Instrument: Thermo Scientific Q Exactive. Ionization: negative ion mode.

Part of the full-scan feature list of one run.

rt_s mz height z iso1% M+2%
773 115.007 5.4e5 - - -
774 117.004 2.1e5 - - -
774 132.964 3.1e5 - - -
775 133.062 2.7e5 - - -
776 118.010 1.6e5 - - -
776 200.054 4.2e5 - - -
776 235.953 4.1e5 - - -
776 278.000 2.0e5 - - -
776 260.062 1.6e5 - - -
776 118.092 2.1e5 - - -
776 259.091 2.0e5 - - -
776 118.008 1.1e5 - - -
777 133.063 4.0e5 - - -
777 203.029 4.6e5 1 6 -
777 386.033 3.9e5 1 17 8
777 262.093 2.6e5 - - -
778 120.055 1.6e5 - - -
778 158.043 1.4e5 - - -
778 236.953 1.3e5 - - -
778 217.992 2.9e5 - - -
778 118.009 2.0e5 - - -
778 267.072 1.2e5 - - -
779 145.988 1.5e5 - - -
779 200.041 1.3e5 - - -
779 132.964 3.2e5 - - -
779 146.102 2.2e5 - - -
780 72.009 5.6e5 - - -
780 287.086 1.9e5 - - -
780 116.007 1.4e5 - - -
780 231.023 5.4e5 1 6 -
780 119.976 2.7e5 - - -
781 147.946 2.8e5 - - -
781 337.063 2.0e5 - - -
781 129.033 1.4e5 - - -
781 149.944 1.3e5 - - -
781 294.013 1.2e5 - - -
783 133.064 4.5e5 - - -
783 209.041 4.1e5 - - -
783 310.102 3.1e5 - - -
783 260.057 2.3e5 1 14 -
